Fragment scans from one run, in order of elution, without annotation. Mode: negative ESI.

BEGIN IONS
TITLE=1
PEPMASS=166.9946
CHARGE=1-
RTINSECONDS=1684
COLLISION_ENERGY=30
68.9958 999
166.9947 131
123.0826 46
132.8688 38
123.0462 32
END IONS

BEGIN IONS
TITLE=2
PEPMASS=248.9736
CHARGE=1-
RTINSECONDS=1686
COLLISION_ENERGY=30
248.9735 999
112.9867 156
228.9899 23
103.9212 21
70.0973 17
145.0114 7
209.0043 7
160.9919 6
END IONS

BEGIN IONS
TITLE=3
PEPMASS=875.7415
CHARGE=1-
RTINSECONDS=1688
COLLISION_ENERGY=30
70.0152 999
368.0419 255
563.2221 252
524.4461 243
758.0662 238
245.7501 238
172.0380 226
164.9422 209
68.1012 201
END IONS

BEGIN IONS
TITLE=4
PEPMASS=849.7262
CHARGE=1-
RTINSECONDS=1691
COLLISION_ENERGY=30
717.1446 999
520.0210 918
451.1591 823
211.1163 796
294.8678 765
536.3096 759
169.8140 723
76.9751 709
140.1487 692
114.9746 680
96.1083 671
172.9457 665
END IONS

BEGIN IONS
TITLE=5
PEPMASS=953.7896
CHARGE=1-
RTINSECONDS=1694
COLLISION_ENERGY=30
745.6176 999
111.0222 941
327.2068 937
233.1463 937
233.9329 893
END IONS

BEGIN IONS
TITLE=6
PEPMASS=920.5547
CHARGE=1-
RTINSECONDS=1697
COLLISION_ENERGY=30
454.7820 999
252.9197 936
547.7584 933
802.8527 925
112.1419 919
454.3957 850
END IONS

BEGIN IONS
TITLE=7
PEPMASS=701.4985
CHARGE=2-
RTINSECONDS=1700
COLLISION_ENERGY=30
281.2487 999
255.2332 830
152.9967 212
256.2363 71
97.2609 56
282.2520 52
391.2258 50
417.2428 36
462.3374 35
639.0428 35
430.9171 34
236.0175 32
466.0172 31
404.0229 31
739.6391 31
234.1326 30
1200.6029 30
309.9775 30
150.6607 30
909.1512 28
207.7065 28
278.6307 27
97.6929 27
225.7306 26
115.1654 26
201.7484 25
END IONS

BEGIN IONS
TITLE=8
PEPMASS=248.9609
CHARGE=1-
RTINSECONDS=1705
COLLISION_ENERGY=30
112.9867 999
228.9901 45
103.9213 42
END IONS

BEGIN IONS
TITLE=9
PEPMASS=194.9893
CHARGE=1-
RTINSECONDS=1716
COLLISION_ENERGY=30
130.9936 999
194.9898 30
131.9968 20
END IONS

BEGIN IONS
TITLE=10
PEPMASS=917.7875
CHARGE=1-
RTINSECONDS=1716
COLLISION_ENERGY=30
525.3221 999
730.6764 993
652.2087 987
73.0780 981
410.7519 949
601.1943 923
168.2012 849
238.8573 842
362.3498 837
180.9410 836
END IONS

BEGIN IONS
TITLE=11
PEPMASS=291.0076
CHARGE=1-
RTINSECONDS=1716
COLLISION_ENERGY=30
186.9996 999
207.0055 444
230.9888 84
112.9867 76
87.0094 59
166.9930 59
121.0308 57
291.0069 52
250.9954 45
204.9900 44
210.9832 43
70.9750 37
59.9028 35
50.9630 34
99.0456 34
END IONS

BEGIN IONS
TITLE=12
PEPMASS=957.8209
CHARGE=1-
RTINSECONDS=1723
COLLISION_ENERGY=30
126.0409 999
380.3793 911
541.6922 887
838.2191 859
882.3726 850
453.1747 820
340.2466 788
374.3929 779
72.9303 741
119.9996 736
288.0624 709
END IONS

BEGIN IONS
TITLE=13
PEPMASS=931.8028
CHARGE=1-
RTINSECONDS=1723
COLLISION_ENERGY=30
227.7537 999
179.7836 843
350.0030 824
389.9686 752
763.7204 738
180.1974 736
180.8001 716
366.0973 716
238.7372 710
113.9488 685
180.8082 684
391.8921 675
78.9311 632
END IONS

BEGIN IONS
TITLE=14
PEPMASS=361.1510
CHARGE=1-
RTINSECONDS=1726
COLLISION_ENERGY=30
99.0463 999
87.0095 431
112.9865 308
160.1687 287
62.0227 274
64.9005 252
258.1895 250
304.9372 248
116.0295 245
END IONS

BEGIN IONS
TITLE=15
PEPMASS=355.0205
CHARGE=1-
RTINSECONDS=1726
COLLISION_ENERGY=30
231.0056 999
251.0116 471
210.9993 257
254.9882 158
334.9930 149
274.9940 143
204.9892 132
103.0409 125
311.2630 122
270.9810 117
68.9438 98
END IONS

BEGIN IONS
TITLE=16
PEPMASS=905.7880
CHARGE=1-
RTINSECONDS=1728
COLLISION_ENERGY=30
840.3052 999
321.1582 976
547.3322 895
658.0065 782
69.0970 776
97.0393 770
94.0767 739
307.2313 727
221.1541 708
291.0608 668
97.0995 636
END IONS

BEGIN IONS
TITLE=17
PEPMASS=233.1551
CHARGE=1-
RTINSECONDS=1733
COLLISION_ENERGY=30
233.1551 999
83.0507 18
END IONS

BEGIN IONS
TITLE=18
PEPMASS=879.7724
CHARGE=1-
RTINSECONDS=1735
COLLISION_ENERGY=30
218.8326 999
704.0082 932
213.2150 923
476.5005 905
604.5016 895
457.8706 887
737.7429 878
444.2276 863
115.1437 825
240.1144 805
474.4455 805
285.9819 794
388.1617 761
82.0258 717
END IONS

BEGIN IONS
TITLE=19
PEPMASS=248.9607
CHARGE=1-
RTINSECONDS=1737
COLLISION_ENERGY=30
112.9867 999
END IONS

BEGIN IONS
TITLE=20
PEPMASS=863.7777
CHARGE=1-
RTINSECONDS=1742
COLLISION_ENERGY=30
664.5547 999
460.2865 979
778.8189 979
505.5721 967
195.8616 939
79.9520 938
550.8663 917
233.8805 913
189.2271 836
115.0916 817
61.9731 790
END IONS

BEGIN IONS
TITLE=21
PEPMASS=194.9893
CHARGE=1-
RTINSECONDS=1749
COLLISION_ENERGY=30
130.9935 999
127.0022 25
194.9903 25
END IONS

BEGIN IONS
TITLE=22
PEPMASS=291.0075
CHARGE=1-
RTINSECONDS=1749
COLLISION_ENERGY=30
186.9996 999
207.0053 440
87.0094 289
112.9866 231
166.9936 86
210.9824 69
250.9948 68
121.0304 67
230.9889 56
224.1191 46
208.0087 45
125.8962 42
97.0668 39
86.9871 37
101.9412 36
260.8870 36
END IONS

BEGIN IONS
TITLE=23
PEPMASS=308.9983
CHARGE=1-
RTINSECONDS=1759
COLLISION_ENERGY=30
204.9899 999
224.9960 499
104.9549 280
248.9967 89
173.0464 78
241.1091 54
112.9867 53
124.1265 44
89.8744 44
299.1977 43
284.9966 43
56.0237 42
173.9979 41
110.0042 41
179.9739 40
92.0338 40
72.0998 38
90.0916 37
END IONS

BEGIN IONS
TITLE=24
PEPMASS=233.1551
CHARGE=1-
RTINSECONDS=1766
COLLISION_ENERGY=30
233.1550 999
83.0507 17
END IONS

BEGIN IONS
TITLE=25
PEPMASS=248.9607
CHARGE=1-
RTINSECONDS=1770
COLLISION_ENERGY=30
112.9867 999
154.9745 20
END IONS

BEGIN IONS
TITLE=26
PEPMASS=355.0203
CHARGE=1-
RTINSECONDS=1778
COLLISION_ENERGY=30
231.0053 999
210.9998 443
251.0107 131
304.7798 125
274.9937 118
102.9341 114
64.0886 107
294.9813 107
171.8864 101
52.8993 98
167.0727 97
END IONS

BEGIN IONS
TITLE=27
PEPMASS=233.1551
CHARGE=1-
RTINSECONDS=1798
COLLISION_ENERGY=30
233.1550 999
83.0508 19
END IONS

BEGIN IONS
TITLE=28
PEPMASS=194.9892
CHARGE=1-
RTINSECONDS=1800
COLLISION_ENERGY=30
130.9935 999
127.0023 27
131.9969 27
END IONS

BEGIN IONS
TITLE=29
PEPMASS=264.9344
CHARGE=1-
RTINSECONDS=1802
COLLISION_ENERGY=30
112.9867 999
68.9958 122
70.0103 83
61.9882 82
130.9936 33
245.0046 28
129.9767 24
224.9984 23
END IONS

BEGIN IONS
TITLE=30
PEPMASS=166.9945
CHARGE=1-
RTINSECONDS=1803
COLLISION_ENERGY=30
68.9958 999
166.9944 147
153.0075 39
END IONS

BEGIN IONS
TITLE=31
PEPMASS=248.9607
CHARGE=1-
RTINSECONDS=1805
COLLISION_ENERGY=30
112.9867 999
END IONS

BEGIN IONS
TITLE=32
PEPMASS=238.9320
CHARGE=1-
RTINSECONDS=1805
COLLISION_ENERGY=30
102.9579 999
195.1395 321
223.0286 163
112.9867 108
127.0774 75
154.0646 45
57.0343 41
167.1448 41
170.9881 39
218.9887 36
178.9935 36
135.0827 34
155.0133 26
174.9993 26
135.0076 25
175.0193 24
199.0005 22
198.9833 21
END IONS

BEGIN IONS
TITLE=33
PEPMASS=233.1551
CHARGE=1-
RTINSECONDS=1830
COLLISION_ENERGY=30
233.1549 999
83.0507 18
END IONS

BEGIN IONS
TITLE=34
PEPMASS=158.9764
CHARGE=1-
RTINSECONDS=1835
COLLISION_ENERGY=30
115.9217 999
97.0669 184
57.0344 52
115.0774 46
116.9219 43
101.0254 39
130.9846 28
116.9295 23
END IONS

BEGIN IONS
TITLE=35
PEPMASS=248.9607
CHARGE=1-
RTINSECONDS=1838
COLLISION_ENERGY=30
112.9867 999
103.9213 23
END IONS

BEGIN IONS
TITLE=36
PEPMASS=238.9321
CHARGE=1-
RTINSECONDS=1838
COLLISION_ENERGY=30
102.9579 999
195.1398 277
112.9867 100
223.0290 98
154.0646 80
151.1137 69
154.9934 69
57.0344 38
174.9998 28
170.9889 27
127.0775 26
195.1033 26
167.1447 25
103.0410 24
155.0132 24
END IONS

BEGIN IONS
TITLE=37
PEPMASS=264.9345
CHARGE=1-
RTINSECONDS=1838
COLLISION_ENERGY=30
112.9867 999
61.9882 211
68.9958 124
129.9767 93
69.9613 80
130.9935 66
96.9610 42
244.9845 33
177.0679 31
204.9919 30
194.9889 22
50.0527 21
END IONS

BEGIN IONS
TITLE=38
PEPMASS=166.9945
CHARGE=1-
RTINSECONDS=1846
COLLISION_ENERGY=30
68.9958 999
166.9944 115
123.0826 30
END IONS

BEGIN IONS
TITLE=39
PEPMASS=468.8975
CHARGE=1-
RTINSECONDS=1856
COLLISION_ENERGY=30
112.9867 999
69.0420 451
129.9766 273
69.0399 145
437.7542 72
85.0292 70
229.2591 70
350.0667 67
251.7282 63
124.9585 56
END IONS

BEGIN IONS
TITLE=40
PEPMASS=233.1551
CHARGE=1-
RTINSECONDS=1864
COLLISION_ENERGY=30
233.1550 999
83.0507 16
END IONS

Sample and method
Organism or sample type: Homo sapiens
Mass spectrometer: Thermo Q Exactive Orbitrap
Preparation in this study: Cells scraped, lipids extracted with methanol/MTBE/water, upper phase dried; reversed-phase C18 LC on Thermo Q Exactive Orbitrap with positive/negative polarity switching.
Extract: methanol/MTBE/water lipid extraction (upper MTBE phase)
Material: pancreatic cancer cells
Strain: MiaPaCa-2
Run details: chromatography: Reversed phase; Cadenza CD-C18 HPLC column (3.0 μm) 2.0 mm i.d. x 150 mm length (Imtakt, CD025)
Dataset: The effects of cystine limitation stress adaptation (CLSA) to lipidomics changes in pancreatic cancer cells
